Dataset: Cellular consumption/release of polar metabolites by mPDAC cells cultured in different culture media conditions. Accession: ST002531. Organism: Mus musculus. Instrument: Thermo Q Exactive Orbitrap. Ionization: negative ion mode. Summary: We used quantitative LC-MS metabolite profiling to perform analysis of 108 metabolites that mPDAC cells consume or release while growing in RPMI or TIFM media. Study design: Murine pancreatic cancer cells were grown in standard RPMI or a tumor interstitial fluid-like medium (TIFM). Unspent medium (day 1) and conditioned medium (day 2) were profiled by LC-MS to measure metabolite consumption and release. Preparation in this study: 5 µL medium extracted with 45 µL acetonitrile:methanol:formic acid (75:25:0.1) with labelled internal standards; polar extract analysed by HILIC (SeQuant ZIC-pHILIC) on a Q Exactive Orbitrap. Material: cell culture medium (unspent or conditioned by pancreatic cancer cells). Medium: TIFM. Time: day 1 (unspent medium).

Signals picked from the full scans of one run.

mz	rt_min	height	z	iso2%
662.403	3.54	2.1e4	-	-
178.052	3.56	2.6e5	1	-
162.904	3.56	7.9e4	-	-
164.901	3.56	4.0e4	-	-
321.012	3.56	2.9e4	-	-
277.062	3.56	2.7e4	-	-
75.012	3.58	1.0e5	-	-
115.005	3.58	3.6e4	-	-
144.047	3.58	2.1e4	-	-
130.932	3.60	5.7e4	-	-
194.078	3.60	4.7e4	-	-
285.075	3.60	2.7e4	-	-
368.024	3.60	2.5e4	-	-
136.045	3.60	2.1e4	-	-
188.037	3.62	1.0e5	-	-
114.937	3.62	9.2e4	-	-
268.052	3.62	5.3e4	-	-
150.067	3.62	4.1e4	-	-
216.832	3.62	3.7e4	-	-
423.936	3.62	2.9e4	-	-
141.925	3.62	2.4e4	-	-
104.004	3.62	1.9e4	-	-
196.868	3.64	1.4e5	-	-
125.901	3.64	1.2e5	-	-
127.898	3.64	9.6e4	-	-
205.834	3.64	6.7e4	-	-
144.917	3.64	2.7e4	-	-
293.109	3.64	2.7e4	-	-
207.832	3.64	2.7e4	-	-
132.930	3.64	2.6e4	-	-
189.042	3.64	2.6e4	-	-
865.188	3.64	1.9e4	-	-
194.870	3.66	1.3e5	-	-
195.062	3.66	8.3e4	-	-
212.837	3.66	6.9e4	-	-
130.932	3.66	6.3e4	-	-
203.836	3.66	6.0e4	-	-
116.935	3.66	5.1e4	-	-
114.903	3.66	3.7e4	-	-
175.063	3.66	2.9e4	-	-
134.866	3.66	2.6e4	-	-
207.109	3.66	2.4e4	-	-
122.073	3.66	2.3e4	-	-
143.917	3.68	2.1e5	-	-
107.935	3.68	1.6e5	-	-
214.835	3.68	8.6e4	-	-
117.057	3.68	6.7e4	-	-
169.851	3.68	5.0e4	-	-
149.996	3.68	4.0e4	-	-
167.853	3.68	3.7e4	-	-
263.079	3.68	3.4e4	-	-
198.867	3.68	3.0e4	-	-
167.059	3.68	2.3e4	-	-
242.015	3.70	1.0e5	-	-
132.869	3.70	5.0e4	-	-
187.907	3.72	2.9e4	-	-
115.004	3.72	2.7e4	-	-
171.849	3.72	2.0e4	-	-
180.070	3.74	4.1e4	-	-
206.050	3.76	4.8e4	-	-
229.041	3.76	2.8e4	-	-
75.016	3.78	3.2e4	-	-
104.004	3.78	2.2e4	-	-
523.382	3.80	2.0e4	-	-
146.029	3.82	5.2e4	-	-
125.901	3.82	4.8e4	-	-
350.007	3.82	2.3e4	-	-
176.040	3.84	2.3e5	1	-
101.025	3.84	2.2e5	-	-
114.021	3.84	3.4e4	-	-
115.004	3.84	3.2e4	-	-
126.988	3.84	3.2e4	-	-
299.959	3.84	2.7e4	-	-
205.094	3.84	2.7e4	-	-
90.019	3.84	2.3e4	-	-
298.959	3.86	1.5e5	-	-
277.966	3.86	4.1e4	-	-
91.031	3.86	3.1e4	-	-
423.918	3.86	3.1e4	-	-
376.937	3.86	2.7e4	-	-
300.956	3.86	2.3e4	-	-
553.688	3.86	2.1e4	-	-
204.915	3.88	2.2e4	-	-
189.070	3.90	2.0e4	-	-
159.068	3.92	3.8e4	-	-
357.035	3.94	4.2e4	-	-
153.983	3.96	1.6e5	-	-
139.078	3.98	3.6e4	-	-
313.933	3.98	2.0e4	-	-
379.146	4.01	2.8e4	-	-
191.058	4.05	1.0e5	1	-
159.468	4.05	2.4e4	-	-
138.068	4.07	4.1e4	-	-
87.046	4.07	3.5e4	-	-
168.068	4.07	2.8e4	-	-
147.067	4.09	9.7e4	-	-
267.093	4.11	2.3e5	1	-
192.090	4.11	3.9e4	-	-
159.472	4.11	3.2e4	-	-
200.097	4.11	2.0e4	-	-
193.102	4.13	2.8e4	-	-
115.005	4.15	3.4e4	-	-
133.043	4.15	2.3e4	-	-
553.691	4.15	2.2e4	-	-
637.888	4.17	2.7e4	-	-
98.968	4.19	1.7e5	-	-
76.971	4.19	1.3e5	-	-
188.941	4.19	8.9e4	-	-
133.015	4.19	2.9e4	-	-
227.999	4.19	2.7e4	-	-
145.052	4.19	2.1e4	-	-
133.993	4.21	1.9e5	-	-
199.002	4.21	2.8e4	-	-
320.898	4.23	4.1e4	-	-
248.082	4.23	2.4e4	-	-
116.036	4.23	1.9e4	-	-
85.030	4.27	4.9e4	-	-
163.092	4.27	3.7e4	-	-
111.017	4.29	9.3e4	-	-
131.495	4.29	2.7e4	-	-
104.004	4.29	2.5e4	-	-
553.737	4.29	2.2e4	-	-
194.047	4.31	8.2e4	-	-
357.104	4.33	4.2e4	-	-
172.996	4.33	2.9e4	-	-
151.014	4.35	7.3e4	-	-
126.954	4.35	3.6e4	-	-
115.034	4.35	3.5e4	-	-
284.988	4.35	3.5e4	-	-
242.963	4.35	2.6e4	-	-
133.003	4.35	1.9e4	-	-
112.018	4.37	8.8e4	-	-
94.979	4.37	4.7e4	-	-
131.495	4.37	2.1e4	-	-
111.010	4.39	3.8e4	-	-
111.014	4.39	3.0e4	-	-
637.901	4.39	2.5e4	-	-
104.004	4.39	2.3e4	-	-
662.400	4.39	2.2e4	-	-
111.026	4.41	7.6e4	-	-
212.004	4.41	7.5e4	-	-
258.923	4.41	6.8e4	-	-
111.027	4.41	4.3e4	-	-
423.936	4.41	3.9e4	-	-
159.474	4.41	3.6e4	-	-
161.039	4.41	3.4e4	-	-
255.994	4.41	2.1e4	-	-
78.919	4.43	3.1e4	-	-
637.892	4.43	2.8e4	-	-
141.925	4.47	4.9e4	-	-
90.028	4.47	4.6e4	-	-
159.476	4.47	3.4e4	-	-
116.026	4.47	2.6e4	-	-
167.067	4.47	2.5e4	-	-
865.183	4.47	2.2e4	-	-
197.825	4.47	2.2e4	-	-
553.709	4.47	2.1e4	-	-
144.050	4.49	2.1e5	-	-
335.014	4.49	8.3e4	-	-
115.005	4.49	2.9e4	-	-
176.896	4.49	2.4e4	-	-
166.019	4.49	2.1e4	-	-
378.035	4.51	2.7e4	-	-
183.029	4.51	2.2e4	-	-
370.872	4.51	1.9e4	-	-
76.971	4.53	1.3e5	-	-
281.111	4.53	6.5e4	-	-
136.992	4.53	4.1e4	-	-
205.072	4.55	4.6e4	-	-
192.035	4.55	3.4e4	-	-
127.949	4.57	2.2e4	-	-
188.067	4.59	4.1e4	-	-
181.102	4.61	1.5e5	-	-
77.015	4.61	6.3e4	-	-
415.981	4.61	4.0e4	-	-
186.042	4.61	2.3e4	-	-
274.883	4.63	5.1e4	-	-
220.938	4.65	3.8e4	-	-
499.153	4.65	2.9e4	1	-
76.971	4.67	1.4e5	-	-
197.960	4.67	3.8e4	-	-
166.959	4.69	7.1e4	-	-
414.879	4.69	3.7e4	-	-
337.901	4.69	2.7e4	-	-
248.082	4.69	2.3e4	-	-
637.882	4.71	2.5e4	-	-
104.004	4.71	2.1e4	-	-
338.898	4.71	2.0e4	-	-
485.137	4.73	2.8e4	-	-
277.966	4.75	4.1e4	-	-
137.942	4.75	2.8e4	-	-
228.934	4.77	5.6e4	-	-
115.005	4.77	3.0e4	-	-
206.952	4.77	2.7e4	-	-
334.961	4.77	2.1e4	-	-
135.946	4.79	6.6e4	-	-
423.939	4.79	3.4e4	-	-
122.969	4.81	7.9e4	-	-
423.932	4.81	3.6e4	-	-
280.117	4.81	2.1e4	-	-
136.045	4.81	2.0e4	-	-
118.034	4.83	5.8e4	-	-
94.972	4.83	2.2e4	-	-
310.905	4.85	3.6e4	-	-
290.896	4.85	2.2e4	-	-
90.020	4.87	2.1e5	-	-
389.095	4.87	5.1e4	-	-
125.901	4.87	2.1e4	-	-
753.664	4.87	2.1e4	-	-
139.065	4.89	2.4e5	-	-
134.048	4.89	3.1e4	-	-
335.905	4.89	2.6e4	-	-
104.004	4.91	1.9e4	-	-
252.886	4.94	8.9e4	-	-
254.884	4.94	8.3e4	-	-
145.985	4.94	2.7e4	-	-
86.025	4.94	2.0e4	-	-
267.093	4.96	5.0e4	-	-
184.970	4.96	5.0e4	-	-
553.743	4.96	2.0e4	-	-
284.943	4.98	8.3e4	-	-
185.014	4.98	5.2e4	-	-
141.925	4.98	3.8e4	-	-
294.906	4.98	2.5e4	-	-
195.062	4.98	2.1e4	-	-
440.876	4.98	1.9e4	-	-
132.013	5.00	5.5e4	-	-
351.863	5.00	2.6e4	-	-
104.004	5.00	2.2e4	-	-
637.890	5.00	1.9e4	-	-
131.036	5.04	3.4e4	-	-
162.962	5.06	3.7e4	-	-
275.938	5.06	2.4e4	-	-
115.004	5.08	3.6e4	-	-
313.934	5.08	3.5e4	-	-
237.952	5.08	2.3e4	-	-
236.955	5.10	3.2e4	-	-
147.031	5.10	2.7e4	-	-
221.157	5.10	1.9e4	-	-
235.956	5.11	2.5e5	-	-
160.009	5.11	8.0e4	-	-
83.037	5.11	3.9e4	-	-
122.026	5.11	3.3e4	-	-
113.050	5.11	3.0e4	-	-
334.962	5.11	2.0e4	-	-
271.321	5.13	2.0e4	-	-
220.110	5.13	1.9e4	-	-
400.058	5.15	8.9e4	1	-
322.080	5.15	5.1e4	-	-
401.102	5.15	2.7e4	-	-
116.075	5.15	2.3e4	-	-
169.851	5.15	1.9e4	-	-
208.936	5.17	6.6e4	-	-
149.048	5.17	6.6e4	-	-
104.004	5.17	2.5e4	-	-
409.088	5.17	1.9e4	-	-
76.971	5.19	1.5e5	-	-
392.072	5.19	1.3e5	-	-
281.101	5.19	8.2e4	-	-
423.935	5.19	3.9e4	-	-
437.218	5.19	2.9e4	-	-
226.132	5.19	2.8e4	-	-
125.901	5.19	2.2e4	-	-
300.030	5.19	2.0e4	-	-
116.026	5.19	2.0e4	-	-
399.061	5.19	1.9e4	-	-
134.037	5.21	7.2e4	-	-
152.048	5.21	2.2e4	-	-
129.020	5.23	6.2e4	-	-
80.966	5.23	4.2e4	-	-
148.045	5.23	2.9e4	-	-
393.073	5.25	1.9e4	-	-
84.952	5.27	5.8e4	-	-
334.899	5.29	3.5e4	-	-
94.990	5.29	2.4e4	-	-
258.918	5.31	4.2e4	-	-
256.921	5.33	1.4e5	-	-
84.952	5.33	8.7e4	-	-
153.088	5.33	6.7e4	-	-
553.738	5.33	2.2e4	-	-
302.068	5.33	2.0e4	-	-
257.921	5.33	1.9e4	-	-
338.040	5.35	1.8e5	-	-
159.479	5.35	3.6e4	-	-
115.005	5.35	3.6e4	-	-
145.025	5.37	7.3e4	-	-
462.177	5.37	4.9e4	-	-
243.082	5.37	3.8e4	-	-
96.978	5.39	1.8e5	-	-
227.999	5.41	4.9e4	-	-
260.062	5.41	2.6e4	-	-
164.065	5.43	3.9e4	-	-
583.274	5.43	2.9e4	-	-
509.117	5.43	2.2e4	-	-
135.069	5.45	1.2e5	-	-
281.038	5.45	7.8e4	-	-
494.125	5.45	4.2e4	-	-
443.028	5.45	2.2e4	-	-
425.017	5.47	1.2e5	-	-
147.046	5.47	7.4e4	-	-
304.081	5.47	6.5e4	-	-
200.058	5.47	4.4e4	-	-
166.019	5.47	4.1e4	-	-
424.020	5.47	2.8e4	-	-
339.042	5.47	2.7e4	-	-
88.041	5.47	2.5e4	-	-
637.601	5.47	2.1e4	-	-
481.198	5.49	8.6e4	1	-
555.244	5.49	5.6e4	-	-
438.979	5.49	4.4e4	-	-
179.086	5.49	3.1e4	-	-
365.050	5.49	3.1e4	-	-
279.041	5.51	2.6e5	1	-
348.071	5.51	2.2e5	1	-
322.991	5.51	1.9e5	1	97
495.121	5.51	1.8e5	1	-
361.001	5.51	1.4e5	1	-
487.136	5.51	9.9e4	1	-
133.062	5.51	8.5e4	-	-
327.047	5.51	8.5e4	-	-
173.103	5.51	6.3e4	-	-
342.991	5.51	5.8e4	-	-
305.039	5.51	5.8e4	-	-
286.070	5.51	4.5e4	-	-
159.480	5.51	3.4e4	-	-
423.934	5.51	3.3e4	-	-
371.012	5.51	2.6e4	-	-
263.999	5.51	2.5e4	-	-
509.221	5.51	2.1e4	-	-
94.991	5.51	2.1e4	-	-
591.110	5.51	2.1e4	-	-
110.026	5.51	2.0e4	-	-
127.160	5.51	1.9e4	-	-
265.077	5.53	6.1e4	-	-
94.978	5.53	6.0e4	-	-
415.070	5.53	3.3e4	-	-
669.089	5.53	2.8e4	-	-
244.061	5.53	2.7e4	-	-
541.226	5.53	2.4e4	-	-
112.018	5.53	2.3e4	-	-
369.021	5.53	2.0e4	-	-
265.046	5.55	1.2e5	-	-
325.047	5.55	7.7e4	2	-
569.259	5.55	5.2e4	1	-
502.995	5.55	4.6e4	1	-
170.033	5.55	3.4e4	-	-
113.025	5.55	2.3e4	-	-
192.034	5.57	1.9e4	-	-
381.010	5.59	4.8e4	-	-
598.984	5.59	3.9e4	-	-
426.018	5.59	2.3e4	-	-
556.247	5.59	2.0e4	-	-
326.044	5.59	2.0e4	-	-
199.956	5.59	1.9e4	-	-
76.971	5.61	1.7e5	-	-
104.004	5.61	2.3e4	-	-
159.068	5.61	2.0e4	-	-
106.004	5.61	2.0e4	-	-
181.052	5.63	3.4e4	-	-
92.035	5.65	2.3e5	-	-
386.124	5.65	9.6e4	1	-
77.015	5.65	6.8e4	-	-
135.946	5.65	6.4e4	-	-
423.958	5.65	3.1e4	-	-
137.942	5.65	3.0e4	-	-
115.922	5.65	2.8e4	-	-
392.144	5.67	1.2e5	1	-
85.005	5.67	3.5e4	-	-
78.919	5.67	2.9e4	-	-
587.147	5.67	1.9e4	-	-
192.913	5.69	1.1e5	-	-
350.864	5.69	8.9e4	1	-
198.026	5.69	3.8e4	-	-
80.917	5.69	3.0e4	-	-
637.914	5.69	2.5e4	-	-
174.964	5.69	2.1e4	-	-
233.976	5.69	2.0e4	-	-
428.841	5.69	2.0e4	-	-
76.971	5.71	1.7e5	-	-
393.997	5.71	2.3e4	-	-
662.399	5.71	2.2e4	-	-
398.876	5.71	2.0e4	-	-
194.942	5.71	1.9e4	-	-
209.117	5.73	6.8e4	-	-
210.933	5.73	3.8e4	-	-
400.017	5.73	2.6e4	-	-
316.019	5.75	2.1e5	1	9
170.998	5.75	2.1e5	-	-
273.885	5.75	1.1e5	-	-
91.041	5.75	8.3e4	-	-
147.069	5.75	6.6e4	-	-
270.891	5.75	3.1e4	-	-
181.030	5.75	2.4e4	-	-
178.020	5.75	2.0e4	-	-
330.864	5.75	1.9e4	-	-
196.905	5.77	8.2e4	-	-
174.956	5.77	7.8e4	-	-
119.051	5.77	7.6e4	-	-
74.024	5.77	6.9e4	-	-
310.905	5.77	4.4e4	-	-
